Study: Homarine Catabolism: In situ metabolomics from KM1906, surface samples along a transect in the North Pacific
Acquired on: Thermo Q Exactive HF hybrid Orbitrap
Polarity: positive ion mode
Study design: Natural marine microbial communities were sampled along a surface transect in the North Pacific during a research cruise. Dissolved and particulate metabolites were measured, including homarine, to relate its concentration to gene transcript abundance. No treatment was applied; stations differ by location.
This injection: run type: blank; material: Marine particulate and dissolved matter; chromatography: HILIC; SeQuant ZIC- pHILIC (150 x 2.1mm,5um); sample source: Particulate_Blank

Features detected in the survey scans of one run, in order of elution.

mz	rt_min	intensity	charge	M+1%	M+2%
97.001	15.48	2.8e4	-	-	-
137.056	15.48	2.5e4	-	-	-
179.054	15.49	3.7e4	-	-	-
171.138	15.49	2.7e4	-	-	-
218.975	15.49	2.6e4	-	-	-
157.028	15.51	2.9e4	-	-	-
144.031	15.51	2.7e4	-	-	-
112.062	15.53	7.8e4	-	-	-
429.974	15.53	3.2e4	-	-	-
290.269	15.53	3.2e4	-	-	-
172.153	15.53	2.6e4	-	-	-
151.097	15.54	2.7e4	-	-	-
342.995	15.56	3.5e4	-	-	-
87.056	15.57	2.8e4	-	-	-
165.064	15.59	9.0e4	-	-	-
216.095	15.59	5.7e4	-	-	-
336.326	15.59	4.2e4	-	-	-
157.134	15.59	3.0e4	-	-	-
411.989	15.60	4.2e4	-	-	-
130.086	15.60	3.7e4	-	-	-
451.949	15.60	3.0e4	-	-	-
142.996	15.60	3.0e4	-	-	-
360.181	15.60	2.7e4	-	-	-
248.170	15.62	2.6e4	-	-	-
183.078	15.62	2.6e4	-	-	-
140.017	15.63	2.7e4	-	-	-
144.138	15.65	3.4e4	-	-	-
201.963	15.65	2.5e4	-	-	-
382.130	15.66	5.7e4	-	-	-
225.980	15.68	2.6e4	-	-	-
354.099	15.69	4.2e4	-	-	-
438.998	15.69	4.0e4	-	-	-
183.034	15.69	3.6e4	-	-	-
350.018	15.69	3.0e4	-	-	-
289.984	15.71	3.0e4	-	-	-
398.968	15.71	2.9e4	-	-	-
211.097	15.71	2.7e4	-	-	-
73.532	15.72	1.2e5	-	-	-
360.181	15.72	3.8e4	-	-	-
73.066	15.72	3.5e4	-	-	-
340.960	15.72	3.5e4	-	-	-
142.123	15.72	3.0e4	-	-	-
339.264	15.72	2.9e4	-	-	-
180.073	15.74	3.4e4	-	-	-
120.056	15.74	3.1e4	-	-	-
197.995	15.74	2.9e4	-	-	-
454.961	15.74	2.5e4	-	-	-
397.972	15.75	3.5e4	-	-	-
104.050	15.75	3.2e4	-	-	-
439.995	15.75	3.1e4	-	-	-
314.147	15.75	2.9e4	-	-	-
536.165	15.75	2.6e4	-	-	-
181.122	15.75	2.6e4	-	-	-
165.064	15.77	8.1e4	-	-	-
127.076	15.77	3.5e4	-	-	-
199.053	15.77	2.7e4	-	-	-
133.097	15.77	2.6e4	-	-	-
60.067	15.78	4.5e4	-	-	-
83.039	15.78	3.6e4	-	-	-
67.042	15.78	2.7e4	-	-	-
228.019	15.80	3.6e4	-	-	-
184.075	15.81	3.9e4	-	-	-
143.003	15.81	3.7e4	-	-	-
153.033	15.81	2.5e4	-	-	-
218.975	15.83	2.6e4	-	-	-
116.071	15.84	3.7e4	-	-	-
145.028	15.84	3.5e4	-	-	-
201.018	15.84	3.0e4	-	-	-
111.040	15.86	3.0e4	-	-	-
131.118	15.86	2.8e4	-	-	-
262.050	15.87	3.6e4	-	-	-
103.551	15.89	4.0e4	-	-	-
123.396	15.89	2.8e4	-	-	-
284.967	15.89	2.7e4	-	-	-
234.185	15.89	2.5e4	-	-	-
192.062	15.90	2.8e4	-	-	-
183.078	15.90	2.7e4	-	-	-
155.107	15.90	2.7e4	-	-	-
312.041	15.92	3.0e4	-	-	-
218.003	15.92	2.7e4	-	-	-
141.091	15.92	2.6e4	-	-	-
222.966	15.93	3.3e4	-	-	-
97.001	15.93	3.0e4	-	-	-
212.165	15.93	2.9e4	-	-	-
259.954	15.93	2.7e4	-	-	-
157.028	15.95	3.5e4	-	-	-
474.966	15.95	3.4e4	-	-	-
339.264	15.95	3.1e4	-	-	-
98.978	15.95	3.0e4	-	-	-
143.040	15.95	2.8e4	-	-	-
67.042	15.95	2.8e4	-	-	-
122.969	15.95	2.7e4	-	-	-
208.127	15.96	2.8e4	-	-	-
278.995	15.98	3.4e4	-	-	-
73.065	15.98	2.7e4	-	-	-
272.970	16.01	3.2e4	-	-	-
123.067	16.01	3.1e4	-	-	-
60.058	16.03	1.1e5	-	-	-
231.983	16.04	3.5e4	-	-	-
499.952	16.04	2.7e4	-	-	-
